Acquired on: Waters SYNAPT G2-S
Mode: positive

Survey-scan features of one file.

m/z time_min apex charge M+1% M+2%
685.4325 0.55 2.6e4 1 46 13
607.3882 0.55 1.4e4 1 52 17
616.3393 0.55 4.2e3 - - -
523.3767 0.55 3.8e3 - - -
363.7266 0.55 3.4e3 - - -
537.8928 0.55 2.7e3 - - -
538.5647 0.55 1.9e3 - - -
397.3808 0.55 1.6e3 - - -
384.7417 0.55 1.5e3 - - -
509.3607 0.55 1.3e3 - - -
595.3505 0.55 1.1e3 - - -
162.0307 0.55 9.9e2 - - -
584.3871 0.57 7.4e3 - - -
573.3561 0.57 4.6e3 1 52 66
708.5076 0.57 2.9e3 1 51 -
417.1869 0.57 1.5e3 - - -
576.3981 0.57 1.1e3 - - -
538.6631 0.57 1.1e3 - - -
538.4489 0.59 3.4e3 - - -
461.2396 0.59 2.6e3 - - -
609.4112 0.59 2.3e3 - - -
403.1421 0.59 2.2e3 - - -
537.9048 0.59 1.9e3 - - -
538.2788 0.59 1.8e3 - - -
537.9752 0.59 1.7e3 - - -
666.4597 0.59 1.6e3 - - -
736.5400 0.59 1.3e3 - - -
537.9279 0.59 1.3e3 - - -
537.7829 0.59 1.2e3 - - -
537.8541 0.59 1.2e3 - - -
415.1973 0.59 1.1e3 - - -
599.4776 0.59 1.1e3 - - -
637.4813 0.59 8.6e2 - - -
110.9746 0.59 8.3e2 - - -
526.3945 0.60 1.1e4 2 88 -
589.3336 0.60 4.8e3 - - -
277.6838 0.60 2.3e3 - - -
537.8350 0.60 1.9e3 3 87 -
538.1438 0.60 1.5e3 - - -
145.0108 0.60 1.3e3 - - -
193.5911 0.60 1.1e3 - - -
538.1263 0.60 1.1e3 - - -
534.3838 0.62 1.6e4 2 63 -
600.3657 0.62 9.0e3 - - -
537.4881 0.62 7.3e3 - - -
537.4271 0.62 5.8e3 1 56 -
577.3846 0.62 4.2e3 - - -
607.3048 0.62 3.7e3 - - -
577.3323 0.62 2.0e3 - - -
538.1935 0.62 1.9e3 - - -
579.3287 0.62 1.6e3 - - -
463.2359 0.62 1.3e3 - - -
651.3266 0.62 1.3e3 - - -
538.8046 0.62 1.2e3 - - -
557.4404 0.62 9.9e2 - - -
413.2186 0.62 9.7e2 - - -
281.0996 0.62 9.3e2 - - -
385.2373 0.62 8.9e2 - - -
535.8862 0.64 2.5e3 - - -
537.6768 0.64 1.5e3 - - -
537.7333 0.64 1.5e3 2 104 -
537.7091 0.64 1.4e3 - - -
372.1925 0.64 1.3e3 - - -
144.0194 0.64 1.3e3 - - -
667.3487 0.64 1.2e3 - - -
537.7642 0.64 1.1e3 3 125 -
552.5032 0.64 9.6e2 - - -
536.3784 0.67 1.7e3 - - -
537.5518 0.67 1.5e3 - - -
57.0693 0.67 1.5e3 - - -
537.6441 0.67 1.4e3 - - -
537.9636 0.67 1.3e3 - - -
537.5223 0.67 1.2e3 - - -
537.7733 0.67 1.1e3 - - -
463.2302 0.67 1.0e3 - - -
554.4239 0.67 1.0e3 - - -
223.0002 0.67 9.9e2 - - -
602.3651 0.67 9.6e2 - - -
538.4935 0.69 3.0e3 - - -
538.5782 0.69 2.1e3 - - -
539.2648 0.69 1.1e3 - - -
307.0262 0.69 9.3e2 - - -
539.0922 0.71 1.1e3 - - -
355.0680 0.71 8.7e2 - - -
538.6440 0.72 1.5e3 - - -
538.7808 0.72 1.4e3 - - -
417.1860 0.72 1.2e3 - - -
537.2907 0.72 8.6e2 - - -
537.6313 0.74 1.9e3 - - -
538.2283 0.74 1.6e3 - - -
537.9397 0.76 1.5e3 - - -
538.2910 0.79 1.6e3 - - -
538.5348 0.79 9.9e2 - - -
538.7681 0.79 7.7e2 - - -
186.9207 0.83 1.0e3 - - -
539.4382 0.83 8.9e2 - - -
320.8977 0.83 7.1e2 - - -
281.1734 0.83 7.0e2 - - -
537.8826 0.86 1.0e3 - - -
537.7258 0.86 9.6e2 - - -
429.2286 0.88 1.4e3 - - -
